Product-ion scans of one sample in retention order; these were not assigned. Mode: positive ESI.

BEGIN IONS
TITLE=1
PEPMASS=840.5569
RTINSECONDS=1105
658.5726 5
657.5670 9
656.5508 10
655.5500 34
654.5359 10
653.5310 22
652.5162 5
651.5104 7
580.5196 6
579.5129 13
578.5065 25
577.5034 51
389.3023 5
342.2943 6
341.2958 6
340.2893 6
313.2717 5
267.2570 5
240.2386 5
239.2311 7
203.1743 6
185.0709 7
184.0698 100
155.0098 6
135.1153 5
123.1127 7
105.0692 7
95.0845 8
END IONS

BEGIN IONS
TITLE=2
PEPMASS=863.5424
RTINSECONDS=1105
606.5386 16
605.5337 44
604.5244 50
603.5216 100
601.4983 5
599.4932 5
473.1504 4
341.2971 7
339.2819 5
284.0156 4
283.0108 14
267.2638 10
265.2509 5
264.2725 4
263.2287 4
247.2332 5
207.9879 5
184.0686 15
149.1336 5
147.1112 5
123.1159 5
121.0980 7
111.0773 8
109.0984 7
END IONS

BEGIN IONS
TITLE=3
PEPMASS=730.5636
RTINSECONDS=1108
728.4502 9
727.4479 11
592.5610 14
591.5632 27
590.5660 7
589.5386 19
393.2878 8
392.2848 22
390.2844 6
341.2935 10
340.2874 46
339.2843 100
338.2665 7
337.2682 32
308.2876 6
307.2936 14
294.3091 6
265.2464 7
247.2407 7
184.0711 17
161.1274 9
139.1066 9
137.1310 8
136.1170 8
135.1136 6
109.1014 7
107.0836 10
77.0905 6
END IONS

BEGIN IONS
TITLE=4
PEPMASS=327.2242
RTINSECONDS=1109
327.2260 100
325.2142 21
299.1995 7
284.1384 7
282.2518 8
255.1037 8
245.8863 7
243.8817 10
238.8758 15
230.8596 8
224.9631 8
224.1976 8
211.1343 8
210.8824 10
203.8817 8
195.1337 7
193.0982 8
187.1050 8
183.8426 8
181.1199 7
170.9957 9
149.1287 11
149.0544 8
129.0726 10
119.0844 7
118.9673 8
105.0638 9
91.0540 9
END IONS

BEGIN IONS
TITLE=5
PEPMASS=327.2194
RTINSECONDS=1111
327.2171 100
325.2014 22
325.1282 9
284.1675 7
282.2708 10
273.0402 7
263.0273 6
262.8855 6
258.8756 6
255.1251 7
233.8909 7
232.8566 6
230.8832 9
215.8860 6
207.1440 7
189.0808 7
183.0079 7
156.1330 6
150.1266 8
150.0219 6
149.0934 7
149.0169 11
144.9923 7
137.1304 6
117.9723 7
115.9602 11
109.0623 7
51.0399 7
END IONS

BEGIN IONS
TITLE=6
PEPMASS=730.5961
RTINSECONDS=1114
592.5951 5
591.5832 18
589.5697 8
393.3125 9
392.3048 19
341.3099 5
340.3390 5
340.3022 26
339.2985 100
338.2870 8
337.2828 13
308.3025 7
307.3091 6
184.0801 21
151.1508 4
135.1206 6
124.1291 5
109.1041 13
95.0852 8
END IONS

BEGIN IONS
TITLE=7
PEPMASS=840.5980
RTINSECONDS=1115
657.5983 9
656.5908 19
655.5872 35
654.5729 8
653.5732 16
652.5553 4
579.5471 7
578.5414 19
577.5339 30
341.3125 12
267.2738 6
265.2592 6
185.0824 9
184.0789 100
155.0143 4
END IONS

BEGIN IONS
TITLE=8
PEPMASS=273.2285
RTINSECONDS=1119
273.2268 100
271.2156 12
258.2042 19
258.1967 19
256.2852 14
245.1924 12
228.1618 12
227.1841 12
212.1377 13
203.1491 38
195.1583 13
195.1342 14
187.1538 19
185.1364 19
184.1305 12
181.1112 13
173.0990 13
171.1206 21
161.1314 17
158.0853 14
157.1046 16
147.1260 14
147.0825 17
146.1096 14
145.0687 12
123.1207 13
111.0824 18
71.9178 12
END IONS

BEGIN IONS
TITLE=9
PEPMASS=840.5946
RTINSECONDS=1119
657.5962 4
656.5874 12
655.5809 20
654.5743 5
653.5659 11
579.5390 5
578.5352 15
577.5342 16
184.0779 100
END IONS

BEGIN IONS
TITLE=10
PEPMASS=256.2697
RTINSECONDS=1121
256.2692 100
243.1792 13
239.1636 26
234.9093 11
227.1903 14
225.1658 10
225.0406 10
203.0239 20
199.1520 15
199.0314 15
186.1154 11
174.9947 13
171.0012 10
169.0119 12
168.0739 15
166.9920 10
166.0865 11
158.9785 11
155.9951 10
154.9937 10
151.1503 11
139.9900 11
133.9720 10
121.0669 15
115.9688 10
102.0917 20
98.9611 14
93.0727 10
END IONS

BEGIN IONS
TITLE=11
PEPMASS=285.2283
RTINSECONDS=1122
285.2278 100
269.2319 7
257.1895 6
223.1531 6
211.1463 6
202.1392 10
201.1653 6
201.1323 8
187.1537 9
183.1226 7
181.1616 7
175.1510 11
175.1185 9
173.1376 8
173.1013 11
171.1217 14
169.1063 11
161.0994 10
159.1216 8
157.1057 7
147.1192 10
145.0710 7
143.0876 11
135.1195 10
133.1035 10
121.1032 11
107.0862 8
105.0709 10
END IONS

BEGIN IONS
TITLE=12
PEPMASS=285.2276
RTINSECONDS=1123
285.2285 100
283.2122 7
269.2329 9
245.2051 5
229.2012 8
215.1478 8
213.1729 7
203.1506 10
201.1326 12
199.1235 5
187.1144 6
185.1360 8
177.1336 7
173.1363 7
171.1181 7
161.0985 9
159.1169 12
159.0857 10
149.0999 7
147.1208 10
147.0862 6
145.1028 5
143.0876 11
135.1199 11
133.1030 8
131.0884 5
119.0869 8
107.0875 14
END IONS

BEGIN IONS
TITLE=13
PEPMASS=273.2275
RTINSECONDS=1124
273.2274 100
258.2032 18
257.2309 13
255.1749 11
217.1614 11
215.1460 11
203.1475 9
197.1371 15
187.1545 19
171.1168 9
163.1171 11
161.1012 12
157.1037 10
151.1153 10
147.1190 21
147.0848 11
145.1034 18
142.0835 8
137.0973 11
135.0820 18
131.0876 14
129.0774 8
121.0670 12
109.1029 8
107.0892 11
107.0513 8
105.1291 9
105.0694 12
END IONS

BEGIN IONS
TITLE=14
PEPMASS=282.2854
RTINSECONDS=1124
257.2299 56
225.1683 40
225.1311 39
215.1505 40
210.8958 47
201.1336 45
195.1270 44
185.1393 56
183.1199 45
179.0912 35
173.1379 54
173.0977 51
171.1192 45
169.1035 34
161.1023 45
150.0316 39
149.1345 48
149.0273 100
145.1057 60
143.0879 36
140.9605 37
134.1143 37
133.1062 47
119.0894 47
111.1184 35
105.0709 53
97.1043 64
93.0370 34
END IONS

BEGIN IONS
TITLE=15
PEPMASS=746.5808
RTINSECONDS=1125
607.5643 5
606.5616 27
605.5578 62
604.5430 11
603.5449 19
341.3059 4
339.2948 6
308.3022 8
267.2706 5
265.2575 7
185.0791 5
184.0764 100
END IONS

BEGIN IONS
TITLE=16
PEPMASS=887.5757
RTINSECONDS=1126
885.5606 5
630.5606 7
629.5535 23
628.5468 55
627.5439 100
606.5652 5
605.5582 8
603.5411 7
396.3195 6
395.3167 5
361.2779 6
342.3135 18
341.3094 66
339.2945 7
287.2408 5
283.0226 42
269.2276 6
267.2687 10
261.0467 4
203.1849 9
184.0757 6
161.1356 7
157.1080 4
137.1352 5
133.1026 5
119.0862 5
109.1020 6
95.0890 5
END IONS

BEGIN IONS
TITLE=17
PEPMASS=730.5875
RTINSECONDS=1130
592.5818 5
591.5779 15
590.5679 7
589.5677 7
587.5509 4
393.3042 9
392.2979 19
367.3235 6
341.3051 4
340.2972 37
339.2966 100
338.2824 7
337.2780 28
308.3058 9
307.3064 13
295.3264 4
294.3211 9
265.2588 9
247.2469 5
184.0773 23
163.1507 5
135.1192 9
123.1208 4
109.1025 8
97.0660 4
END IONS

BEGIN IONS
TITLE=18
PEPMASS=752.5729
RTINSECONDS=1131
749.6373 4
613.5634 7
611.5490 5
578.5369 5
466.3381 5
392.2971 9
365.3129 5
364.2739 5
363.2957 15
362.2840 9
361.2818 25
339.2930 4
337.2804 12
307.3077 8
279.2741 5
203.1835 7
186.0801 7
185.0782 15
184.0772 100
109.1064 5
END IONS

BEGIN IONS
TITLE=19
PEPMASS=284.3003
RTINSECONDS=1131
284.3016 100
282.2325 21
269.2319 32
239.1897 15
227.1856 14
199.1707 13
189.1327 17
185.1354 18
177.1666 14
175.1138 15
171.1190 24
161.1348 14
159.1240 25
157.1068 17
151.1164 16
145.1019 20
145.0738 14
143.0862 19
135.1211 14
135.0833 13
134.1003 16
133.1031 25
123.1189 15
121.1038 13
119.0870 15
109.1043 37
107.0898 30
105.0717 22
END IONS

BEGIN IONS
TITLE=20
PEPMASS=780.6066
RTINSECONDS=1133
777.6650 6
642.6138 7
641.6031 14
640.5805 8
639.5844 9
592.5521 9
420.3339 12
390.3197 22
389.3128 39
387.2962 14
363.2976 10
362.2856 7
361.2832 33
339.2959 7
337.2809 27
308.3062 7
307.3170 6
264.2794 12
208.0056 10
185.0813 6
184.0779 100
175.1566 6
151.1133 6
149.1362 9
145.1032 6
135.1240 9
125.1359 7
125.0054 6
END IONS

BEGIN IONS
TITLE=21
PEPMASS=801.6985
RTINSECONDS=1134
661.6285 9
660.6160 8
659.6113 13
605.5696 5
185.0807 13
184.0778 100
END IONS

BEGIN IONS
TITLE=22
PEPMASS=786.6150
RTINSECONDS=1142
606.5674 4
605.5616 42
604.5483 8
603.5452 19
185.0802 5
184.0772 100
END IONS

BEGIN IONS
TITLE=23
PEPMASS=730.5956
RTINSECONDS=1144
591.5817 13
590.5789 5
589.5709 11
393.3099 6
392.3035 22
367.3359 5
341.3075 4
340.3038 31
339.3002 100
337.2831 21
308.3086 5
307.3080 17
295.3251 4
294.3221 14
265.2589 10
184.0780 26
149.1363 5
135.1199 4
121.1052 12
END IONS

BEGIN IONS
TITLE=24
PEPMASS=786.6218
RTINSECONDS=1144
605.5684 47
604.5557 6
603.5523 20
352.2951 5
341.3157 4
185.0826 8
184.0791 100
END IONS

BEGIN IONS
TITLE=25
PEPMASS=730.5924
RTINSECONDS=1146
592.5878 6
591.5858 12
590.5806 6
589.5696 11
393.3043 7
392.3024 26
390.2924 4
341.3089 7
340.3030 26
339.2985 100
338.2873 5
337.2844 26
313.2833 5
308.3065 5
307.3050 13
294.3252 11
265.2611 10
247.2498 6
184.0767 19
155.0123 5
135.1206 5
121.1044 6
107.0888 4
END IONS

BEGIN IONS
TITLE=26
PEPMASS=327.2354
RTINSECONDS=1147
327.2353 100
325.2217 14
311.2132 10
285.2820 23
284.3034 9
281.1480 9
261.8995 12
256.2679 25
242.1058 11
240.8764 9
230.8969 10
228.8927 10
215.8984 11
214.8861 10
210.8857 11
203.1110 10
193.8810 9
186.1056 9
179.1033 9
171.1153 9
161.1399 11
159.0373 9
149.0808 11
145.9280 11
144.0897 16
124.0918 8
111.0819 9
109.1026 8
END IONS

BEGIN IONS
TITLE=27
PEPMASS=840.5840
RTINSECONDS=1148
657.5871 10
656.5764 8
655.5729 17
654.5681 5
653.5634 10
652.5471 4
579.5359 5
578.5277 9
577.5279 13
341.3069 4
267.2711 5
208.0007 7
185.0782 6
184.0771 100
133.1025 5
END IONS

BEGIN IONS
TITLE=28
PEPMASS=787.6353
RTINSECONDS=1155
606.5294 33
605.5255 100
604.5149 12
603.5104 23
352.2704 8
341.2895 8
339.2765 6
267.2562 5
265.2420 7
185.0683 6
184.0660 94
END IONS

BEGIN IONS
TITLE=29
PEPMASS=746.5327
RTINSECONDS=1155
607.5247 9
606.5284 34
605.5212 85
604.5114 5
603.5006 17
341.2837 9
340.2778 5
339.3104 5
339.2729 14
313.2728 4
310.3004 6
308.2766 8
282.2673 6
267.2562 7
266.2668 5
266.2403 5
265.2425 7
247.2293 6
185.0645 15
184.0647 100
183.1689 4
165.1485 4
137.1247 7
135.1128 5
135.0735 5
123.1099 7
121.0925 6
END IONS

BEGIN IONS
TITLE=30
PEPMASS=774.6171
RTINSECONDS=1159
634.5895 23
633.5904 47
632.5806 5
631.5745 11
604.5494 7
603.5385 5
591.5464 25
484.7957 4
352.2920 5
351.9576 4
339.3931 4
339.2957 17
338.3499 5
337.2790 6
186.0875 6
184.0757 100
179.0393 4
166.0592 4
154.1322 4
135.1182 7
125.1341 6
125.0014 6
END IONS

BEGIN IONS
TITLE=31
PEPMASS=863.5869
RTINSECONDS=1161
784.4662 5
652.9059 4
607.5876 5
606.5750 21
605.5648 58
604.5594 37
603.6889 5
603.5506 100
602.5347 11
601.5372 22
577.5354 4
341.3152 10
319.2704 4
267.2756 11
265.2643 6
263.2451 10
242.0569 4
213.1649 5
208.0074 8
185.0838 5
184.0797 14
161.1367 6
135.1208 7
133.1048 7
123.1246 4
109.1050 5
95.0877 5
91.0584 4
END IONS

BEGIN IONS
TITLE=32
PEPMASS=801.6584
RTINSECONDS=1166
661.5919 7
660.5826 13
659.5776 20
619.5594 7
605.5318 9
321.3073 4
266.2507 5
186.0718 5
185.0719 6
184.0681 100
109.0992 5
END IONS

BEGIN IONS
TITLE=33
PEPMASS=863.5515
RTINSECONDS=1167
860.5424 5
622.0096 4
606.6434 4
606.5425 21
605.5392 82
604.5240 35
603.5250 100
602.5099 10
601.5068 16
576.2348 4
421.2691 5
341.3000 8
339.2829 5
283.0128 7
267.2639 7
265.2561 5
245.2230 4
184.0712 14
175.1457 5
163.1476 7
161.1318 5
149.1286 7
135.1189 6
123.1144 7
121.0997 7
109.0964 9
97.0973 5
END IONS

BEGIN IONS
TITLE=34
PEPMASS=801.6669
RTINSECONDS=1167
661.5963 11
660.5851 7
659.5877 19
605.5439 7
322.3174 4
265.2425 4
185.0740 7
184.0706 100
155.0050 4
97.0989 5
END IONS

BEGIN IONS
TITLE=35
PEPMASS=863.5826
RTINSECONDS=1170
860.5535 4
671.6071 4
606.5681 8
605.5634 56
604.5519 42
603.5487 100
603.0922 5
601.5311 12
600.5220 5
599.5215 4
341.3125 5
313.2821 5
283.0269 5
265.2582 6
263.2436 14
247.2533 4
208.0037 5
185.0779 5
184.0771 7
151.1190 7
147.1200 5
137.1337 5
123.1206 8
121.1059 7
111.1225 8
95.0857 7
END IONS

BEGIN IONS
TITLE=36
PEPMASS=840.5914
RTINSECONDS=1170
659.6108 16
658.5945 6
657.5907 21
656.5876 24
655.5828 45
653.5671 27
651.5581 6
605.5643 9
579.5408 23
578.5352 21
577.5309 43
540.8899 7
341.3102 6
267.2746 11
266.2621 8
240.2387 9
239.2368 6
235.2075 6
221.2336 5
208.0035 8
185.0801 7
184.0773 100
145.1089 5
125.0032 8
123.1203 7
119.0896 8
111.1204 8
45.9191 6
END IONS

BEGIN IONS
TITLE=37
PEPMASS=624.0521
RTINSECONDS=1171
622.0439 100
558.0297 4
540.0192 14
478.0003 8
393.9798 5
END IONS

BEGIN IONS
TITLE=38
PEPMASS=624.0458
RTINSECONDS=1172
622.0405 100
558.0254 5
541.0165 5
540.0142 17
477.9973 8
476.0026 5
393.9772 4
END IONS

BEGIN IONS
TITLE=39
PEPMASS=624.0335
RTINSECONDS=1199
622.0290 100
558.0168 5
540.0056 15
477.9890 6
END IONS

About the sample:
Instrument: maXis
Method: aqueous extract, maXis
Run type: blank
Title: Human dataset
MassIVE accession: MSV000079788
